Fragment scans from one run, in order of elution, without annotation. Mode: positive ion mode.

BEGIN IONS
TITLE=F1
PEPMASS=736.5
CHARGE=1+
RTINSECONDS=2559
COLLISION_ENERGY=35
595.5 999
596.5 305
END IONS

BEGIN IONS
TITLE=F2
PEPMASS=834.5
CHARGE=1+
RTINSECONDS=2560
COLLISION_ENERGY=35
313.4 28
317.3 70
573.5 999
574.5 216
815.5 21
END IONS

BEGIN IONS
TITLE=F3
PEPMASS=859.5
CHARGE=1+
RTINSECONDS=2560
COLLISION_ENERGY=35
597.6 383
598.6 368
599.6 999
600.7 36
END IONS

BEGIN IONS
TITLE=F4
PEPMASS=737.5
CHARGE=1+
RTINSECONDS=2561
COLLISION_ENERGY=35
595.5 999
596.5 373
597.5 150
END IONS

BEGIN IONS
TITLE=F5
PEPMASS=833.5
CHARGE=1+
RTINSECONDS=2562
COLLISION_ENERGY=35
313.4 21
317.3 99
573.5 999
END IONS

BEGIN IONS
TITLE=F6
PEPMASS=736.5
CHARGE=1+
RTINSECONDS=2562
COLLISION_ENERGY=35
595.4 999
596.5 304
END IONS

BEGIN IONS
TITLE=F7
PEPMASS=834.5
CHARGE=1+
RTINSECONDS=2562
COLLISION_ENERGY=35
317.3 77
573.5 999
574.5 251
END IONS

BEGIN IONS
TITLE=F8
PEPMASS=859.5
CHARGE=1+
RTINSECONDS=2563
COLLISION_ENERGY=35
317.3 41
337.3 21
597.5 398
598.7 476
599.5 999
600.6 79
839.4 20
END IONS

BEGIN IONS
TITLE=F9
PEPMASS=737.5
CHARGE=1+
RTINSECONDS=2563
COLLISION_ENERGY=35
595.5 999
596.5 440
597.5 132
END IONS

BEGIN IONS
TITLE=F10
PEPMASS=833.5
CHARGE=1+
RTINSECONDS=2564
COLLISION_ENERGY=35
313.4 27
317.4 101
553.9 21
573.4 999
END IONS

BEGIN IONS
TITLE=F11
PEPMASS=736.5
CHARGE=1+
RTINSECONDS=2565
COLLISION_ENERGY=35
595.5 999
596.6 348
END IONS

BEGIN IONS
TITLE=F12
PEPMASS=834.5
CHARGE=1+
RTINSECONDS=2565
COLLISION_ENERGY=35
313.4 35
317.4 63
573.5 999
574.6 204
END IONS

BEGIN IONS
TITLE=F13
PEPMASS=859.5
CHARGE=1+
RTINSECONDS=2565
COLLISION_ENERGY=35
317.1 26
337.4 34
597.5 387
598.7 359
599.6 999
600.6 73
END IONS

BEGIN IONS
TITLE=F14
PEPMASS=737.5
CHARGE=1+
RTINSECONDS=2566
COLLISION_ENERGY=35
595.5 999
596.5 410
597.5 129
END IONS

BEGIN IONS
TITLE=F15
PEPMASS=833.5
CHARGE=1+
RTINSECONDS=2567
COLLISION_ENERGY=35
313.5 42
317.3 108
573.4 999
END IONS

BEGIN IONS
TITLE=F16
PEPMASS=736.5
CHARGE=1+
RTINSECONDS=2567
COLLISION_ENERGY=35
595.5 999
596.5 264
END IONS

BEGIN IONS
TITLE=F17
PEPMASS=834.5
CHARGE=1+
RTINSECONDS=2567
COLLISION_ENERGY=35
313.3 35
317.4 88
573.5 999
574.5 206
END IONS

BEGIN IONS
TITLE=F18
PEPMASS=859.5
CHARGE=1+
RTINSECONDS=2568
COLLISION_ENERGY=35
317.2 32
597.5 298
598.6 293
599.5 999
600.6 54
END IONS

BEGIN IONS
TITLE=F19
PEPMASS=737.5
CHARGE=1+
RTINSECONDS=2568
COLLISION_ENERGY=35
595.5 999
596.5 419
597.5 97
END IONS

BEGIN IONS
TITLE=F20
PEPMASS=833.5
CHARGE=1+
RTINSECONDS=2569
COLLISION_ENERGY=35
313.4 38
317.3 102
573.6 999
END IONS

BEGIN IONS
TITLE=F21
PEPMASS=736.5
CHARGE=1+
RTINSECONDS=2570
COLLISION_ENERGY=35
595.5 999
596.6 313
END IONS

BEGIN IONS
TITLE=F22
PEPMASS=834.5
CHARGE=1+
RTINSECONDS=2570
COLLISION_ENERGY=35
313.4 21
317.3 96
318.3 20
573.5 999
574.5 182
END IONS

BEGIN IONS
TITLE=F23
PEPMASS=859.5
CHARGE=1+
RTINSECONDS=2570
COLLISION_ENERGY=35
337.3 27
597.6 233
598.7 322
599.6 999
600.6 48
END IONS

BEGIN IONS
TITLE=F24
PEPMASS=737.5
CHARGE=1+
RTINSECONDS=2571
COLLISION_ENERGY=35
595.5 999
596.5 398
597.5 118
END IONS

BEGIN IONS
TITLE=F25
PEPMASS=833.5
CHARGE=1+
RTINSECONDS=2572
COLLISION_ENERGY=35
313.4 32
317.4 129
573.4 999
END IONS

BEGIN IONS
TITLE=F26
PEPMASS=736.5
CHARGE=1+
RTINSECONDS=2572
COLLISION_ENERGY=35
595.5 999
596.5 287
END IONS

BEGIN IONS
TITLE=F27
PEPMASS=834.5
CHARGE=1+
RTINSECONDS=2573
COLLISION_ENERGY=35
313.4 31
317.3 100
318.4 21
573.5 999
574.5 186
END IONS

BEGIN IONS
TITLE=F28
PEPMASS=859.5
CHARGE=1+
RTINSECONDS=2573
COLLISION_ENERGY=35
337.4 44
579.4 27
597.6 228
598.5 199
599.5 999
600.7 50
END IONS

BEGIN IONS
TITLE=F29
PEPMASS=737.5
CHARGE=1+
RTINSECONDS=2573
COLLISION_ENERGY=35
595.4 999
596.5 386
597.5 79
END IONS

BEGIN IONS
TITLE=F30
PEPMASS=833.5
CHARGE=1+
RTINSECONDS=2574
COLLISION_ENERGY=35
317.4 82
573.5 999
END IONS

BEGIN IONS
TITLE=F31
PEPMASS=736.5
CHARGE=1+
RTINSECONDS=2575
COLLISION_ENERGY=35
595.5 999
596.5 298
END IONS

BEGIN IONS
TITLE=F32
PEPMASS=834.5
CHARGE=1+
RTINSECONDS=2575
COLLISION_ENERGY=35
317.3 95
573.5 999
574.5 202
END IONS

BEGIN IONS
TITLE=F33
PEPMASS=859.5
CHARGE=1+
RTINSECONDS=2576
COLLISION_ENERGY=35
319.4 22
597.5 197
598.7 224
599.5 999
600.6 80
END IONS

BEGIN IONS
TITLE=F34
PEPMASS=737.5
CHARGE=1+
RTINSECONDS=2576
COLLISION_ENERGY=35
595.5 999
596.5 379
597.5 84
END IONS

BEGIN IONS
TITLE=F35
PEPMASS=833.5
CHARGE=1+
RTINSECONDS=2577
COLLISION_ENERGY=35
313.3 24
317.5 92
573.5 999
END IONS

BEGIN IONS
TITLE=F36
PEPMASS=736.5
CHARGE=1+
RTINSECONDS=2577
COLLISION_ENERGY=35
595.5 999
596.5 299
END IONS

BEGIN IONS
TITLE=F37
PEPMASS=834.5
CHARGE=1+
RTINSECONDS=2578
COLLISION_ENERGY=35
313.3 30
317.4 95
318.4 20
573.4 999
574.5 190
END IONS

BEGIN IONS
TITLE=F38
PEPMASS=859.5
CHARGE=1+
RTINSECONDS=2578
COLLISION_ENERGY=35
337.5 24
597.5 173
598.5 202
599.5 999
600.6 50
END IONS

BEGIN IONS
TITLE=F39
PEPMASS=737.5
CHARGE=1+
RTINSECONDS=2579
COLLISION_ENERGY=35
595.5 999
596.5 373
597.6 82
END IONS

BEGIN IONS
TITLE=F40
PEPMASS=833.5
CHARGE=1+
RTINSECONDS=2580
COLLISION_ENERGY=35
313.5 42
317.3 65
573.5 999
END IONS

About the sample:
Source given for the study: Glycine max
Mass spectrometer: LTQ-FT (Thermo Fisher Scientific)
Run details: organism: Glycine max; tissue: green seed; cultivar: Tanbakuro
Study: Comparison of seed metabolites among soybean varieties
